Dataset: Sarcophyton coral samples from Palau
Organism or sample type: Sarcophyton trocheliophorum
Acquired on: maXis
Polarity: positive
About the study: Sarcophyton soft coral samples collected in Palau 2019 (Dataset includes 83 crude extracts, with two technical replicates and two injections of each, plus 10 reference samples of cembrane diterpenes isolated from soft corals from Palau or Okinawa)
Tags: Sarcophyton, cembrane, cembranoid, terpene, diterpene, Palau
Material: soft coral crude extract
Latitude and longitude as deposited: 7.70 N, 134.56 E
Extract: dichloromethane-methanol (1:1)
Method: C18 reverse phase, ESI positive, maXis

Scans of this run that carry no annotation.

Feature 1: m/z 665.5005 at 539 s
558.4842 (100.00)
665.4994 (98.49)
147.9913 (98.14)
540.4731 (91.60)
559.4875 (41.82)
541.4754 (33.50)
129.9792 (19.21)
538.5181 (13.84)
542.4801 (6.65)
560.4890 (6.05)
539.5229 (3.94)
500.4802 (3.86)
300.2779 (3.33)
327.2186 (2.96)
663.4533 (2.75)
148.9937 (2.69)
166.0023 (2.45)
101.9452 (2.21)
262.2401 (2.14)
359.2103 (2.14)
518.4947 (2.11)
647.4863 (2.02)

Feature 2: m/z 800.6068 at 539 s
800.6069 (100.00)
104.0803 (15.71)
184.0547 (7.49)
132.0777 (6.29)
178.0873 (1.66)
105.0841 (1.26)
472.3615 (1.07)
798.5704 (1.07)
544.3603 (0.89)
797.5247 (0.67)
797.5817 (0.59)
185.0576 (0.51)

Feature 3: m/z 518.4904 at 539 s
500.4792 (100.00)
518.4896 (44.70)
280.2513 (43.31)
501.4830 (37.40)
262.2377 (22.17)
334.3024 (10.89)
281.2558 (10.80)
109.0753 (6.77)
119.0611 (6.52)
81.0404 (6.40)
133.0777 (5.95)
147.0957 (5.81)
256.2492 (5.81)
95.0583 (5.72)
245.2108 (5.49)
502.4901 (5.18)
97.0732 (5.16)
263.2428 (5.07)
91.0252 (4.90)
93.0432 (4.40)
107.0593 (3.85)
96.0556 (3.63)
79.0243 (3.36)
335.3030 (3.08)
117.0441 (2.86)
67.0225 (2.56)
111.0897 (2.42)
123.0950 (2.38)

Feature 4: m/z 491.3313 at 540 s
491.3315 (100.00)
379.2013 (34.45)
165.0701 (23.83)
489.3443 (8.32)
267.0714 (5.48)
488.4108 (5.48)
133.0786 (5.38)
325.2089 (4.75)
119.0591 (4.70)
152.0476 (4.70)
489.3931 (4.50)
184.0541 (3.96)
466.1984 (3.52)
153.0652 (3.42)
489.3110 (3.33)
221.0975 (3.28)
180.0340 (3.23)
213.1520 (3.23)

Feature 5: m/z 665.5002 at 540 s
665.4999 (100.00)
147.9913 (99.32)
558.4845 (98.63)
540.4734 (88.82)
559.4867 (37.48)
541.4763 (31.59)
129.9789 (23.40)
538.5171 (14.75)
560.4915 (6.89)
542.4839 (6.50)
327.2205 (6.22)
539.5212 (4.81)
300.2783 (4.23)
101.9446 (3.84)
663.4633 (3.14)
500.4766 (3.02)
166.0040 (2.59)
262.2383 (2.55)
359.2109 (2.35)

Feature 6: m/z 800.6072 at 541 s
800.6063 (100.00)
104.0804 (15.55)
184.0549 (10.81)
132.0784 (7.15)
178.0886 (1.94)
472.3585 (0.91)
736.5370 (0.80)
797.5483 (0.65)
544.3589 (0.62)
105.0829 (0.57)
185.0576 (0.56)
133.0818 (0.55)

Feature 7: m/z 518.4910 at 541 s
500.4796 (100.00)
501.4821 (41.70)
280.2513 (40.38)
518.4911 (37.35)
262.2397 (23.63)
281.2563 (10.26)
502.4872 (10.19)
109.0749 (8.98)
334.2985 (6.56)
81.0407 (6.26)
119.0636 (4.90)
263.2410 (4.79)
256.2473 (4.59)
91.0247 (3.93)
96.0535 (3.91)
121.0778 (3.77)
515.3544 (3.67)
147.0939 (3.55)
79.0230 (3.38)
97.0731 (3.25)
245.2121 (2.99)
257.2518 (2.49)
133.0797 (2.42)
335.3074 (2.35)
238.2440 (2.34)
135.0921 (2.32)
105.0442 (2.28)
93.0417 (2.22)

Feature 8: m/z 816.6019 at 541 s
816.6021 (100.00)
798.5938 (32.35)
104.0803 (20.43)
799.5965 (16.24)
132.0785 (9.91)
184.0541 (6.65)
800.6082 (4.95)
178.0891 (3.12)
687.4866 (2.52)
472.3550 (1.86)
813.5840 (1.75)
814.6255 (1.47)
688.4874 (1.34)
361.2669 (1.31)
518.4883 (1.25)
105.0849 (1.15)
107.0600 (1.03)
131.0600 (1.02)
801.6022 (0.97)
185.0608 (0.89)
556.4715 (0.87)
145.0777 (0.81)
814.5142 (0.81)
617.5317 (0.79)
272.2267 (0.77)
772.4604 (0.76)
356.2164 (0.75)
357.1947 (0.75)

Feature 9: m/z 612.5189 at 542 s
612.5194 (100.00)
610.5042 (25.59)
297.1943 (23.21)
355.1792 (15.47)
84.9993 (12.95)
295.1797 (9.82)
195.1568 (6.04)
144.0795 (5.45)
177.1441 (5.13)
239.2221 (4.94)
298.1992 (4.43)
193.1404 (4.07)
257.2341 (3.96)
356.1830 (3.86)
151.1266 (3.44)
95.0586 (2.94)
609.4122 (2.57)
97.0731 (2.40)
109.0746 (2.26)
610.4219 (2.11)
175.1277 (1.55)
356.2724 (1.51)
135.0948 (1.48)
296.1801 (1.47)
359.2148 (1.46)
123.0917 (1.34)
93.0411 (1.33)
357.1889 (1.24)

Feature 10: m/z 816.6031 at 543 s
816.6021 (100.00)
798.5917 (26.64)
104.0806 (17.19)
799.5970 (15.73)
132.0786 (9.48)
184.0540 (6.68)
800.5932 (4.09)
814.5791 (2.02)
687.4860 (1.86)
105.0839 (1.71)
361.2650 (1.65)
472.3607 (1.47)
356.2155 (1.22)
518.4897 (1.19)
801.6142 (1.17)
185.0603 (1.03)
560.3561 (0.99)
813.5081 (0.94)
798.5179 (0.91)
745.4962 (0.91)
814.7048 (0.85)
591.4880 (0.82)
800.5002 (0.80)
813.5567 (0.78)
814.5084 (0.78)
357.2003 (0.76)
688.4871 (0.69)
813.6042 (0.69)

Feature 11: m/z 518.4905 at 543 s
500.4790 (100.00)
280.2511 (47.95)
518.4877 (33.11)
501.4829 (29.44)
262.2409 (26.37)
281.2539 (11.24)
95.0572 (8.19)
334.3015 (6.02)
502.4828 (5.49)
109.0741 (5.15)
263.2488 (5.05)
245.2138 (4.85)
133.0755 (3.62)
91.0257 (3.46)
256.2495 (3.36)
105.0422 (3.28)
135.0924 (3.18)
121.0755 (3.14)
123.0913 (3.04)
79.0239 (2.76)
93.0419 (2.51)
515.3945 (2.45)
264.2538 (2.41)
119.0594 (2.31)
516.3676 (2.15)
81.0413 (2.01)

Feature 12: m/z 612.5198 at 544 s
612.5195 (100.00)
297.1952 (25.07)
84.9993 (18.96)
610.5047 (9.16)
195.1563 (7.84)
177.1447 (7.26)
144.0794 (5.00)
298.1981 (4.82)
355.1784 (4.05)
239.2218 (3.86)
257.2337 (3.85)
295.1791 (3.09)
356.2719 (1.97)
193.1398 (1.96)
95.0586 (1.93)
151.1264 (1.86)
109.0751 (1.60)
97.0737 (1.55)
356.1843 (1.53)
123.0923 (1.41)
196.1609 (1.35)
121.0758 (1.35)
609.4094 (1.32)
178.1467 (1.26)
107.0599 (1.22)
171.0454 (1.11)
83.0565 (1.07)
610.4154 (1.07)

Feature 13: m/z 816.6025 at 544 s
816.6025 (100.00)
798.5906 (27.12)
104.0804 (23.00)
799.5965 (17.21)
132.0785 (8.22)
184.0554 (5.68)
800.5961 (4.86)
105.0837 (2.36)
814.5943 (2.04)
687.4806 (1.98)
361.2620 (1.71)
688.4816 (1.50)
178.0871 (1.44)
813.5465 (1.41)
801.6109 (1.23)
472.3585 (1.18)
560.3597 (1.09)
591.4977 (1.08)
133.0818 (0.93)
109.0733 (0.83)
800.4590 (0.78)
813.6242 (0.77)
661.4243 (0.73)
499.3326 (0.69)
134.0755 (0.67)
540.1953 (0.67)
561.3589 (0.66)
763.5179 (0.65)

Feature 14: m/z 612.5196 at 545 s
612.5197 (100.00)
297.1950 (24.15)
84.9991 (18.13)
195.1566 (7.03)
177.1447 (6.24)
298.1985 (5.23)
257.2344 (4.32)
144.0796 (4.21)
239.2226 (4.03)
610.5046 (3.92)
355.1800 (2.25)
356.2713 (2.12)
97.0741 (1.69)
295.1789 (1.65)
95.0580 (1.50)
111.0913 (1.40)
109.0754 (1.25)
609.4164 (1.09)
135.0931 (1.07)
171.0450 (1.07)
121.0755 (1.04)
123.0924 (0.99)
275.2438 (0.99)
178.1482 (0.98)
81.0406 (0.91)
258.2385 (0.91)
610.4183 (0.79)
125.0725 (0.78)

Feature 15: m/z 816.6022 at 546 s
816.6030 (100.00)
798.5922 (27.32)
104.0803 (19.24)
799.5965 (12.13)
132.0780 (9.96)
184.0545 (6.44)
800.5950 (3.12)
687.4769 (2.34)
814.5757 (1.62)
814.6235 (1.50)
813.5719 (1.50)
472.3700 (1.40)
361.2643 (1.37)
178.0854 (1.25)
745.4846 (1.25)
560.3588 (1.21)
813.5283 (1.18)
356.2159 (1.15)
801.5979 (0.99)
185.0584 (0.97)
591.4958 (0.97)
325.2048 (0.83)
800.4876 (0.81)
688.4951 (0.81)
138.0674 (0.72)
746.4945 (0.72)
159.0953 (0.69)
175.0930 (0.67)

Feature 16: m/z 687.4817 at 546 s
687.4835 (100.00)
432.2477 (12.13)
169.9760 (11.90)
685.4569 (7.75)
355.1803 (4.90)
371.2123 (4.34)
433.2533 (4.19)
368.2498 (3.84)
401.2178 (3.50)
518.4868 (3.04)
684.4515 (2.92)
431.2377 (2.88)
500.4773 (2.73)
627.4485 (2.56)
684.5244 (2.47)
341.2006 (2.44)
626.4499 (2.37)
369.2006 (2.30)
339.1854 (2.05)
285.2131 (2.04)
149.0728 (2.00)
659.4275 (1.96)
353.1617 (1.83)
183.0955 (1.79)
325.2031 (1.79)
133.0775 (1.74)
340.1879 (1.74)
388.2126 (1.65)

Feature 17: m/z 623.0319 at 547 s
623.0319 (100.00)
540.0042 (87.60)
477.9863 (28.80)
558.0154 (26.27)
475.9902 (19.10)
393.9639 (17.03)
455.9824 (15.93)
415.9669 (11.43)
413.9706 (11.02)
357.1952 (10.98)
331.9432 (8.87)
207.1575 (8.52)
541.0070 (8.36)
165.1439 (7.35)
351.9529 (6.39)
262.2390 (5.77)
457.9804 (5.30)
478.9850 (4.93)
289.9318 (4.92)
189.1451 (4.86)
85.0001 (4.77)
309.1954 (4.21)
353.9483 (3.86)
269.9233 (3.71)

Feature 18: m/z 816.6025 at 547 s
816.6018 (100.00)
798.5928 (30.10)
104.0805 (17.25)
799.5953 (17.02)
132.0780 (12.45)
800.6030 (4.70)
745.4861 (4.63)
184.0540 (4.46)
760.5411 (4.02)
763.5338 (2.17)
687.4826 (2.12)
761.5303 (2.10)
178.0847 (2.06)
746.4848 (1.88)
814.6035 (1.87)
814.5483 (1.81)
361.2649 (1.78)
133.0809 (1.24)
688.4835 (1.24)
813.5604 (1.23)
801.6086 (1.18)
257.2053 (1.07)
645.4651 (0.94)
813.6264 (0.91)
472.3464 (0.88)
560.3614 (0.86)
213.1501 (0.84)
86.0650 (0.82)

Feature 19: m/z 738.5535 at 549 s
260.2231 (100.00)
280.2507 (62.94)
540.4755 (35.57)
522.4660 (34.01)
376.3139 (31.10)
278.2366 (30.74)
243.1957 (30.18)
558.4890 (28.74)
261.2259 (21.28)
123.0924 (17.54)
184.0547 (16.93)
559.4873 (16.76)
736.5736 (16.74)
541.4758 (14.64)
394.3260 (14.56)
736.5345 (14.27)
215.1609 (13.94)
510.4701 (13.46)
109.0748 (13.44)
679.4678 (12.84)
523.4678 (12.77)
281.2549 (12.41)
309.2296 (12.19)
377.3134 (12.02)
494.4663 (11.91)
231.1967 (11.81)
95.0570 (11.09)
511.4687 (9.66)

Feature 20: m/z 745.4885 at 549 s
745.4897 (100.00)
493.2749 (24.13)
184.0544 (8.02)
428.3673 (7.76)
687.4847 (7.17)
494.2776 (6.06)
500.4825 (4.01)
509.1810 (4.01)
469.2755 (3.87)
429.3699 (3.57)
518.4863 (3.19)
743.4850 (3.14)
742.5580 (2.28)
519.4955 (2.09)
714.5557 (2.04)
309.2358 (1.77)
743.5648 (1.75)
742.4941 (1.72)
280.2506 (1.30)
95.0591 (1.26)
495.2876 (1.25)
84.9981 (1.22)
243.0702 (1.21)
175.1280 (1.20)
688.4803 (1.20)
713.4857 (1.20)
517.2831 (1.19)
187.1356 (1.16)

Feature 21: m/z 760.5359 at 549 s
760.5361 (100.00)
184.0549 (16.39)
507.1728 (7.02)
758.4996 (6.03)
757.5053 (5.22)
237.0876 (4.03)
213.9169 (3.68)
598.4792 (3.54)
757.5757 (3.24)
758.5718 (3.22)
729.4047 (3.21)
447.2818 (3.14)
711.4030 (3.14)
238.0917 (2.99)
699.4318 (2.89)
518.4853 (2.67)
239.0908 (2.64)
253.1763 (2.55)
339.1754 (2.44)
255.2027 (2.37)
509.1815 (2.18)
689.4943 (2.12)
147.0945 (2.10)
595.4359 (2.00)
743.3717 (1.98)
212.9102 (1.97)
371.1844 (1.97)
743.4802 (1.97)

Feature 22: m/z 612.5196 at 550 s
612.5193 (100.00)
297.1945 (23.80)
84.9994 (18.37)
195.1565 (7.92)
177.1443 (6.18)
298.1978 (4.64)
144.0795 (4.03)
257.2337 (3.86)
239.2217 (3.47)
356.2710 (1.74)
95.0578 (1.56)
121.0763 (1.27)
196.1602 (1.24)
97.0741 (1.17)
109.0750 (1.15)
275.2458 (1.10)
178.1483 (1.08)
111.0909 (1.04)
135.0933 (1.03)
610.5034 (1.00)
609.4112 (0.94)
86.0034 (0.91)
123.0929 (0.90)
125.0722 (0.89)
171.0452 (0.85)
83.0564 (0.82)
81.0409 (0.80)
258.2368 (0.80)

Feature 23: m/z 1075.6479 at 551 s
1075.6448 (100.00)
911.5741 (2.26)
821.4127 (1.83)
822.4160 (1.44)
912.5803 (1.20)
313.2590 (1.01)
518.4951 (0.98)
820.3988 (0.93)
314.2638 (0.90)
750.4998 (0.86)
311.2502 (0.85)
463.2274 (0.81)
184.0527 (0.80)
575.4342 (0.79)
687.4734 (0.67)
355.1738 (0.66)
699.4105 (0.63)
626.5009 (0.63)
1072.6654 (0.60)
849.4023 (0.60)
909.5257 (0.59)
1073.5144 (0.59)
254.1658 (0.56)
1073.6573 (0.56)
315.1896 (0.55)
415.2516 (0.54)
457.1196 (0.54)
823.4197 (0.54)

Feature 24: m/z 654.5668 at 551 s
654.5679 (100.00)
518.4901 (19.08)
500.4782 (17.53)
339.2435 (14.23)
355.1805 (13.02)
84.9996 (10.25)
333.1974 (6.10)
237.2068 (5.27)
262.2388 (5.07)
652.5360 (4.82)
280.2525 (4.81)
651.4882 (4.54)
519.4929 (4.31)
257.2355 (4.05)
325.1321 (3.79)
371.1739 (3.67)
339.1843 (3.57)
340.2486 (3.57)
95.0580 (3.40)
357.1963 (3.10)
239.2225 (3.03)
353.1981 (3.02)
356.1879 (3.00)
151.0882 (2.55)
159.0963 (2.48)
283.1533 (2.45)
534.4783 (2.42)
516.4781 (2.37)

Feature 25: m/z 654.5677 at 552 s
654.5674 (100.00)
355.1808 (27.71)
518.4909 (18.97)
500.4815 (15.43)
84.9993 (15.16)
339.2433 (8.76)
519.4925 (8.70)
262.2393 (7.32)
280.2533 (6.53)
356.1862 (5.83)
651.5306 (5.30)
501.4815 (5.03)
333.1944 (4.27)
651.4746 (4.16)
652.5039 (3.77)
135.0938 (3.57)
257.2332 (3.49)
652.5293 (3.42)
340.2439 (3.36)
339.1804 (3.09)
325.2021 (3.04)
237.2038 (2.91)
652.4462 (2.91)
239.2205 (2.82)
161.1114 (2.81)
357.1929 (2.76)
109.0762 (2.73)
123.0931 (2.66)

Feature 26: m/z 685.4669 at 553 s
685.4664 (100.00)
369.1958 (16.14)
429.2186 (8.72)
625.4453 (5.42)
370.1995 (4.13)
387.2073 (2.13)
626.4461 (2.03)
430.2244 (1.96)
329.2020 (1.40)
297.1728 (1.27)
213.1117 (0.83)
371.2031 (0.81)
189.1087 (0.79)
388.2089 (0.75)
137.0733 (0.75)
231.1230 (0.59)
627.4453 (0.55)
187.0935 (0.51)

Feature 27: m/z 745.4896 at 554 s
745.4895 (100.00)
497.3067 (16.48)
489.2433 (7.90)
498.3100 (5.88)
685.4692 (5.03)
184.0545 (4.01)
469.1182 (3.04)
743.4987 (2.72)
490.2430 (2.48)
313.2658 (2.26)
687.4759 (2.22)
686.4697 (2.19)
428.3714 (1.88)
185.0198 (1.20)
239.2197 (1.12)
491.2524 (1.11)
429.3719 (1.09)
688.4805 (1.04)
742.5358 (1.01)
518.4933 (0.84)
475.3224 (0.81)
743.6152 (0.81)
742.5955 (0.80)
470.1189 (0.79)
510.1819 (0.72)
127.0142 (0.71)
109.0750 (0.69)
500.4808 (0.67)

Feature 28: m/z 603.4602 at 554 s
329.2007 (100.00)
297.1735 (92.19)
213.1115 (87.74)
279.1616 (86.33)
197.0787 (84.72)
195.0993 (54.10)
311.1893 (50.49)
169.0806 (36.21)
171.0972 (35.60)
245.1387 (29.83)
253.1451 (29.32)
223.0946 (27.42)
185.0770 (27.15)
237.1483 (26.05)
269.1768 (24.10)
229.1059 (23.14)
298.1756 (22.55)
231.1224 (22.42)
347.2131 (21.03)
261.1510 (20.97)
280.1657 (20.56)
312.1943 (20.35)
205.1057 (19.49)
315.1855 (19.24)
330.2052 (18.04)
214.1131 (15.77)
251.1643 (15.19)
127.0517 (14.98)

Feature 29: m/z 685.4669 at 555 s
685.4664 (100.00)
369.1961 (23.67)
429.2187 (10.42)
625.4448 (6.16)
370.1999 (4.94)
430.2239 (3.21)
387.2073 (3.04)
626.4478 (2.56)
329.2017 (1.63)
213.1100 (1.56)
297.1724 (1.24)
371.2028 (0.99)
343.1791 (0.91)
388.2080 (0.71)
187.0938 (0.69)
189.1094 (0.68)
279.1621 (0.68)
315.1852 (0.66)
627.4515 (0.60)
231.1232 (0.60)
195.0997 (0.58)
137.0737 (0.58)
197.0796 (0.52)

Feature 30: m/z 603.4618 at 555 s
213.1110 (100.00)
329.2007 (97.71)
197.0785 (94.73)
279.1620 (87.01)
297.1732 (85.40)
169.0808 (55.22)
195.0998 (47.95)
311.1908 (35.23)
185.0764 (32.59)
253.1465 (27.51)
347.2116 (27.44)
171.0977 (27.20)
237.1481 (26.51)
231.1216 (26.25)
245.1396 (22.03)
198.0835 (21.01)
187.0930 (20.56)
223.0942 (20.56)
298.1771 (20.29)
601.4458 (20.24)
261.1493 (18.84)
205.1042 (18.25)
330.2052 (17.91)
173.0774 (17.46)
315.1836 (17.41)
255.1614 (17.07)
167.0652 (16.82)
145.0789 (16.33)

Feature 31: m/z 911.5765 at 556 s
911.5753 (100.00)
659.3631 (5.91)
655.3310 (2.81)
660.3671 (1.93)
313.2622 (1.12)
749.5183 (1.11)
656.3368 (0.76)
104.0807 (0.58)
314.2696 (0.51)

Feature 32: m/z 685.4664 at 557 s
685.4661 (100.00)
369.1956 (19.57)
429.2190 (8.41)
625.4451 (6.21)
370.1993 (4.49)
387.2077 (2.86)
430.2229 (2.42)
626.4480 (2.40)
297.1732 (1.28)
329.2002 (1.24)
371.2058 (1.19)
213.1117 (1.02)
388.2087 (0.85)
169.9757 (0.84)
85.0353 (0.69)
187.0925 (0.69)
231.1233 (0.67)
627.4496 (0.66)
343.1777 (0.60)
315.1858 (0.58)
189.1091 (0.51)

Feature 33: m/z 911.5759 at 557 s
911.5756 (100.00)
659.3613 (7.56)
471.2346 (5.89)
415.1674 (5.29)
527.2982 (4.97)
655.3359 (3.58)
518.3488 (3.55)
660.3687 (2.88)
259.1576 (2.60)
515.2571 (2.59)
731.4229 (1.59)
749.5146 (1.51)
510.3834 (1.47)
563.2315 (1.40)
519.3514 (1.36)
581.2426 (1.33)
619.2924 (1.29)
656.3450 (1.26)
536.3536 (1.19)
686.4697 (1.19)
685.4690 (1.17)
851.5586 (1.07)
184.0536 (1.04)
314.2674 (1.02)
637.3068 (1.02)
313.2661 (0.98)
909.5984 (0.98)
908.5523 (0.92)

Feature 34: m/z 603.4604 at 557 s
197.0782 (100.00)
279.1621 (91.21)
329.2014 (89.45)
213.1116 (75.63)
297.1726 (66.31)
225.0599 (62.11)
493.2740 (52.78)
601.4459 (48.83)
195.0990 (46.04)
169.0809 (36.47)
311.1918 (32.37)
347.2118 (29.81)
185.0768 (29.37)
171.0967 (28.32)
253.1439 (26.61)
330.2066 (24.04)
600.4600 (23.65)
255.1606 (22.33)
229.1055 (22.17)
179.0520 (20.86)
298.1762 (20.74)
237.1478 (20.10)
231.1226 (19.75)
131.0622 (18.91)
185.1129 (18.15)
145.0778 (18.12)
196.1030 (18.04)
494.2766 (17.57)

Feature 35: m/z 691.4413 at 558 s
691.4412 (100.00)
688.4796 (68.70)
689.4841 (33.81)
251.0774 (33.64)
269.0894 (27.05)
631.4201 (15.58)
659.4308 (11.95)
355.1801 (10.83)
628.4556 (8.51)
687.4788 (7.94)
660.4305 (6.30)
632.4233 (5.62)
519.2886 (5.17)
629.4573 (4.84)
233.0665 (4.74)
325.1539 (4.27)
187.0549 (4.17)
370.1961 (4.11)
290.1299 (3.66)
205.0671 (3.65)
579.3068 (3.59)
576.3525 (3.42)
432.2458 (3.35)
356.1843 (3.34)
297.1765 (3.22)
252.0792 (3.12)
223.0814 (2.99)
516.3278 (2.94)

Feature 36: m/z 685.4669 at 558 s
685.4672 (100.00)
369.1961 (20.23)
429.2190 (12.48)
625.4444 (5.32)
370.1987 (5.28)
430.2235 (3.13)
667.4592 (3.01)
626.4437 (2.99)
387.2081 (2.74)
169.9758 (2.01)
329.2011 (1.41)
628.4560 (1.28)
315.1862 (1.25)
343.1803 (1.23)
187.0938 (1.05)
308.1404 (1.04)
297.1712 (1.02)
371.2064 (1.00)
668.4597 (1.00)
683.4728 (0.98)
627.4518 (0.95)
213.1124 (0.95)
231.1223 (0.90)
629.4562 (0.83)
109.0754 (0.82)
303.1910 (0.80)
431.2244 (0.77)
161.0760 (0.77)

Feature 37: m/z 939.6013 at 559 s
939.6007 (100.00)
937.5862 (3.75)
774.5530 (2.07)
605.3964 (1.02)
775.5574 (0.95)
416.1697 (0.64)
879.5869 (0.60)
661.4145 (0.58)
528.2930 (0.56)
661.2306 (0.55)
415.1720 (0.52)
219.1594 (0.51)
645.2322 (0.51)

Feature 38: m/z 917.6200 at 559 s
415.1691 (100.00)
527.2977 (87.21)
471.2347 (77.54)
528.3022 (29.61)
581.2388 (27.20)
472.2390 (27.10)
563.2257 (20.98)
416.1714 (19.96)
731.4175 (19.26)
637.2997 (18.52)
675.3555 (16.11)
619.2921 (15.34)
582.2410 (13.33)
774.5551 (12.19)
914.6166 (11.55)
620.2971 (10.68)
104.0809 (10.05)
732.4244 (9.52)
564.2310 (8.43)
693.3699 (8.43)
518.3443 (8.24)
676.3618 (7.92)
219.1584 (7.20)
638.3018 (6.83)
775.5558 (6.49)
915.6246 (6.37)
583.3591 (5.95)
787.4778 (5.44)

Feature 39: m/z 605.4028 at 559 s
605.4027 (100.00)
225.0596 (28.52)
545.3782 (17.10)
493.2756 (10.03)
207.0480 (6.81)
546.3872 (6.70)
433.2505 (6.63)
602.4381 (5.05)
179.0523 (4.56)
494.2777 (4.26)
603.4493 (4.13)
226.0638 (3.90)
161.0395 (2.72)
197.0748 (2.54)
189.0375 (2.49)
321.1219 (2.36)
489.3115 (2.26)
434.2551 (2.12)
213.1104 (1.60)
329.2028 (1.59)
133.0784 (1.59)
297.1712 (1.52)
195.0986 (1.50)
147.0937 (1.46)
159.0955 (1.43)
381.1442 (1.36)
281.1261 (1.29)
121.0764 (1.23)

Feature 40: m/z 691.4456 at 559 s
688.4793 (100.00)
691.4434 (58.35)
689.4863 (45.61)
251.0773 (26.66)
269.0879 (12.81)
628.4556 (11.01)
516.3265 (8.11)
355.1804 (7.73)
631.4263 (7.36)
629.4520 (7.12)
308.1368 (6.35)
433.2542 (5.65)
659.4342 (5.65)
356.1844 (5.41)
489.3532 (5.13)
233.0671 (5.08)
325.2030 (4.94)
632.4254 (4.46)
205.0684 (4.41)
327.2145 (3.60)
387.2038 (3.57)
432.2487 (3.38)
519.2885 (3.20)
687.4724 (3.18)
660.4277 (2.97)
187.0530 (2.95)
175.0941 (2.94)
576.3578 (2.89)

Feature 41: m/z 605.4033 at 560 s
605.4015 (100.00)
225.0602 (33.45)
545.3787 (21.97)
207.0485 (11.41)
433.2508 (10.37)
493.2733 (9.98)
602.4412 (8.23)
546.3848 (7.65)
603.4435 (7.28)
179.0511 (6.07)
226.0628 (4.18)
161.0383 (3.47)
189.0358 (3.41)
434.2548 (2.84)
494.2774 (2.69)
490.3133 (2.32)
197.0634 (2.00)
339.1795 (1.89)
133.0423 (1.71)
547.3921 (1.64)
321.1194 (1.59)
281.1254 (1.45)
489.3161 (1.36)
135.0572 (1.02)
159.0944 (1.02)
432.2396 (0.84)
296.3204 (0.83)
377.1807 (0.82)

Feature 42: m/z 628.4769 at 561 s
625.4207 (100.00)
625.5262 (85.45)
225.0589 (61.05)
626.4296 (49.45)
341.2012 (46.15)
356.1801 (40.84)
357.1924 (40.73)
626.5219 (35.09)
343.2179 (28.35)
355.1795 (28.13)
207.0505 (23.80)
179.0487 (20.13)
339.1834 (19.45)
262.2376 (18.36)
625.0327 (16.34)
369.1967 (15.85)
161.0404 (15.02)
165.1443 (12.99)
325.2015 (12.34)
208.1595 (12.01)
373.1940 (10.42)
121.0758 (9.15)
313.1696 (8.72)
189.0337 (8.60)
311.2073 (8.60)
371.1710 (8.44)
95.0573 (8.00)
373.2244 (7.84)

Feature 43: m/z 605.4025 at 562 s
605.4025 (100.00)
225.0596 (39.75)
602.4402 (32.42)
545.3788 (26.46)
603.4475 (16.28)
207.0472 (14.34)
433.2519 (14.15)
493.2744 (12.46)
490.3102 (8.18)
179.0511 (6.93)
546.3817 (6.93)
226.0625 (5.96)
434.2550 (4.95)
494.2775 (4.00)
281.1265 (3.43)
189.0369 (3.37)
321.1219 (3.07)
491.3161 (2.70)
161.0403 (2.42)
159.0963 (2.20)
208.0514 (2.17)
339.1850 (2.12)
351.1473 (1.91)
495.2835 (1.75)
378.1850 (1.62)
381.1461 (1.59)
227.0700 (1.57)
161.1121 (1.55)

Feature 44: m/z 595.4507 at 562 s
595.4532 (100.00)
593.4148 (7.14)
313.1902 (4.50)
341.1993 (3.91)
339.1819 (3.06)
337.1698 (1.83)
592.6795 (1.69)
264.1090 (1.21)
340.1901 (1.18)
343.2130 (1.15)
592.4096 (1.08)
109.0746 (0.88)
159.0939 (0.83)
310.2985 (0.78)
325.1994 (0.75)
195.0981 (0.75)
255.1465 (0.74)
314.1925 (0.72)
342.2032 (0.69)
123.0544 (0.64)
488.2961 (0.61)
163.0931 (0.60)
296.2852 (0.58)
227.1300 (0.57)
121.0782 (0.55)
579.4380 (0.53)

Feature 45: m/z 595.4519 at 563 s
595.4534 (100.00)
593.4176 (6.69)
341.1971 (4.93)
313.1868 (4.09)
337.1687 (3.44)
339.1838 (2.92)
592.6760 (2.00)
593.6762 (1.42)
592.4226 (1.30)
310.3046 (1.29)
340.1873 (0.94)
343.1985 (0.89)
133.0777 (0.89)
495.3449 (0.79)
255.1457 (0.78)
283.1929 (0.74)
157.0752 (0.72)
159.0978 (0.71)
183.0978 (0.69)
161.1104 (0.68)
264.1134 (0.67)
189.1073 (0.66)
314.1911 (0.66)
323.1883 (0.64)
325.1658 (0.64)
325.2094 (0.64)
338.1787 (0.61)
579.4330 (0.60)

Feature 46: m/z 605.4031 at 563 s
605.4041 (100.00)
602.4391 (73.05)
225.0598 (38.23)
603.4442 (37.33)
545.3775 (13.35)
490.3098 (11.33)
493.2740 (10.21)
207.0473 (10.08)
433.2486 (9.32)
226.0651 (7.49)
179.0503 (7.16)
309.2117 (7.05)
546.3808 (5.50)
491.3107 (5.44)
281.1281 (5.18)
494.2782 (4.23)
351.1510 (3.70)
299.1390 (3.50)
381.1473 (3.20)
163.0929 (2.79)
321.1226 (2.60)
159.0971 (2.59)
378.1799 (2.57)
351.2414 (2.56)
434.2511 (2.50)
93.0372 (2.47)
135.0952 (2.47)
189.1127 (2.47)

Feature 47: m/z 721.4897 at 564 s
721.4883 (100.00)
469.2733 (17.54)
470.2780 (5.76)
493.2766 (5.68)
184.0544 (3.98)
718.5528 (2.57)
718.4929 (2.54)
285.2280 (2.30)
719.5435 (2.21)
719.4913 (2.11)
494.2766 (1.73)
104.0800 (1.27)
83.0561 (1.10)
471.2852 (1.04)
309.2327 (1.01)
185.0540 (1.01)
147.0934 (0.95)
355.1789 (0.91)
211.1875 (0.90)
203.0344 (0.79)
286.2342 (0.75)
580.4365 (0.74)
325.2043 (0.70)
95.0585 (0.70)
175.1296 (0.67)
262.2411 (0.67)
335.1750 (0.66)
243.0782 (0.60)

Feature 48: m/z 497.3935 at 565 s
497.3930 (100.00)
181.0289 (0.66)

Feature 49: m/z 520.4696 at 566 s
500.4777 (100.00)
309.0928 (97.31)
407.2340 (94.93)
253.0289 (79.34)
517.4218 (73.79)
365.1575 (69.37)
234.1683 (34.06)
518.4214 (30.93)
295.1023 (28.70)
280.2507 (28.55)
518.4854 (28.39)
262.2385 (27.28)
121.0750 (26.03)
408.2358 (24.28)
517.3517 (22.87)
501.4806 (22.40)
502.4888 (22.24)
421.2314 (18.76)
383.1676 (18.13)
366.1646 (16.57)
256.2488 (16.40)
149.0711 (16.09)
213.1472 (14.66)
261.1686 (14.04)
237.0608 (13.72)
145.0809 (13.40)
175.0902 (13.09)
211.1339 (12.78)

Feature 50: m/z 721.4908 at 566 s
469.3098 (100.00)
184.0547 (59.27)
719.5035 (49.10)
718.5417 (32.90)
441.1201 (29.27)
719.4325 (21.15)
718.4696 (20.75)
470.3186 (20.50)
320.1381 (16.62)
442.1280 (16.53)
185.0585 (15.79)
470.2805 (12.64)
133.0764 (12.48)
159.0961 (12.48)
163.1279 (12.48)
104.0800 (12.23)
262.2419 (12.06)
471.3210 (11.91)
121.0780 (11.16)
663.4687 (10.25)
175.0921 (9.91)
310.1938 (9.34)
371.2067 (9.18)
256.1155 (9.09)
107.0572 (8.93)
381.3418 (8.76)
124.0619 (8.68)
465.2491 (8.68)

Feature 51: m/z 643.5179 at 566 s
518.4910 (100.00)
500.4797 (97.07)
262.2399 (69.34)
501.4834 (38.70)
519.4941 (38.33)
280.2516 (26.03)
263.2428 (14.84)
640.4464 (11.86)
520.5015 (11.82)
502.4898 (8.28)
641.4415 (7.90)
640.9451 (7.05)
281.2545 (6.82)
256.2498 (5.09)
334.3008 (4.50)
95.0582 (4.41)
625.5072 (4.33)
264.2542 (3.76)
245.2112 (3.59)
339.1859 (3.38)
119.0603 (3.09)
133.0774 (2.79)
81.0403 (2.65)
109.0755 (2.60)
126.0078 (2.56)
323.1888 (2.28)
123.0914 (2.15)
341.1975 (2.14)
